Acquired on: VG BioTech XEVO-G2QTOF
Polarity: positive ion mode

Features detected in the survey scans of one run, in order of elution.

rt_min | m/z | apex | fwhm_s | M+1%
5.70 | 544.208 | 2.4e2 | 3 | -
5.70 | 565.162 | 2.0e2 | 4 | -
5.70 | 186.957 | 1.9e2 | 6 | -
5.70 | 171.991 | 1.8e2 | 9 | -
5.70 | 1289.510 | 1.5e2 | 1 | -
5.71 | 1108.343 | 1.8e2 | 3 | -
5.71 | 566.159 | 1.6e2 | 3 | -
5.71 | 1108.169 | 1.4e2 | 2 | -
5.72 | 1107.463 | 2.3e2 | 2 | -
5.72 | 567.171 | 2.1e2 | 2 | -
5.72 | 182.983 | 1.5e2 | 6 | -
5.72 | 159.962 | 1.4e2 | 1 | -
5.72 | 657.192 | 1.7e2 | 3 | -
5.72 | 184.987 | 1.6e2 | 4 | -
5.72 | 862.139 | 1.3e2 | 2 | -
5.72 | 546.235 | 1.1e2 | 2 | -
5.73 | 493.189 | 2.4e2 | 4 | -
5.73 | 602.315 | 2.3e2 | 3 | -
5.73 | 139.111 | 2.2e2 | 5 | -
5.73 | 1107.589 | 1.8e2 | 2 | -
5.73 | 171.150 | 1.2e2 | 3 | -
5.74 | 90.507 | 2.2e2 | 6 | -
5.74 | 549.219 | 1.8e2 | 5 | -
5.74 | 1114.603 | 1.5e2 | 3 | -
5.74 | 183.141 | 1.2e2 | 1 | -
5.74 | 975.390 | 2.0e2 | 2 | -
5.74 | 147.930 | 1.3e2 | 14 | -
5.74 | 637.311 | 1.2e2 | 2 | -
5.75 | 969.278 | 3.0e2 | 5 | -
5.75 | 969.761 | 2.0e2 | 3 | -
5.75 | 153.127 | 2.0e2 | 8 | -
5.75 | 717.302 | 1.8e2 | 3 | 48
5.75 | 606.224 | 2.9e2 | 3 | -
5.75 | 971.912 | 2.0e2 | 1 | -
5.75 | 567.214 | 1.4e2 | 2 | -
5.75 | 530.222 | 3.2e2 | 2 | -
5.75 | 1108.039 | 2.1e2 | 2 | -
5.75 | 130.050 | 1.5e2 | 2 | -
5.75 | 861.920 | 1.1e2 | 3 | -
5.76 | 1107.898 | 2.4e2 | 1 | -
5.76 | 1110.034 | 1.6e2 | 3 | -
5.76 | 154.990 | 1.5e2 | 7 | -
5.76 | 1082.888 | 1.4e2 | 2 | -
5.76 | 690.241 | 2.7e2 | 2 | 48
5.76 | 158.002 | 2.0e2 | 2 | -
5.76 | 195.992 | 1.6e2 | 2 | -
5.76 | 969.901 | 1.5e2 | 5 | -
5.76 | 125.096 | 1.2e2 | 2 | -
5.77 | 606.244 | 2.5e2 | 1 | -
5.77 | 184.982 | 1.4e2 | 2 | -
5.77 | 182.988 | 1.2e2 | 1 | -
5.77 | 527.200 | 1.9e2 | 1 | -
5.77 | 112.519 | 1.5e2 | 1 | -
5.77 | 971.659 | 1.3e2 | 2 | -
5.77 | 972.408 | 1.1e2 | 2 | -
5.77 | 509.168 | 2.1e2 | 1 | -
5.77 | 209.155 | 1.6e2 | 2 | -
5.77 | 607.233 | 1.4e2 | 2 | -
5.77 | 1108.058 | 1.4e2 | 2 | -
5.78 | 969.649 | 3.6e2 | 5 | -
5.78 | 547.196 | 2.3e2 | 2 | -
5.78 | 1108.460 | 2.0e2 | 2 | -
5.78 | 1110.463 | 1.2e2 | 3 | -
5.78 | 130.967 | 3.1e2 | 1 | -
5.78 | 504.220 | 2.4e2 | 2 | -
5.78 | 224.163 | 2.2e2 | 3 | -
5.78 | 111.521 | 1.6e2 | 2 | -
5.78 | 360.897 | 1.6e2 | 1 | -
5.78 | 295.224 | 1.5e2 | 1 | -
5.78 | 972.050 | 1.4e2 | 2 | -
5.78 | 141.955 | 1.2e2 | 1 | -
5.78 | 969.795 | 2.5e2 | 2 | -
5.78 | 1108.337 | 2.0e2 | 1 | -
5.78 | 1115.012 | 1.2e2 | 2 | -
5.78 | 1107.599 | 2.0e2 | 2 | -
5.78 | 225.149 | 1.9e2 | 2 | -
5.78 | 113.016 | 1.4e2 | 2 | -
5.79 | 139.112 | 2.3e2 | 4 | -
5.79 | 1108.314 | 2.1e2 | 7 | -
5.79 | 230.927 | 1.4e2 | 3 | -
5.79 | 121.100 | 1.3e2 | 2 | -
5.79 | 155.108 | 1.2e2 | 2 | -
5.79 | 190.961 | 1.2e2 | 3 | -
5.79 | 972.165 | 2.1e2 | 2 | -
5.79 | 504.210 | 2.0e2 | 1 | -
5.79 | 139.986 | 1.8e2 | 6 | -
5.79 | 975.645 | 1.1e2 | 2 | -
5.80 | 1108.188 | 2.5e2 | 2 | -
5.80 | 970.285 | 2.1e2 | 2 | -
5.80 | 130.050 | 1.9e2 | 2 | -
5.80 | 169.980 | 1.9e2 | 3 | -
5.80 | 149.927 | 1.6e2 | 5 | -
5.80 | 969.885 | 3.0e2 | 3 | -
5.80 | 972.288 | 1.1e2 | 2 | -
5.80 | 184.989 | 1.6e2 | 3 | -
5.80 | 227.163 | 1.5e2 | 6 | -
5.80 | 1107.760 | 1.3e2 | 2 | -
5.81 | 1107.884 | 3.3e2 | 4 | -
5.81 | 1107.741 | 2.6e2 | 3 | -
5.81 | 102.033 | 1.5e2 | 4 | -
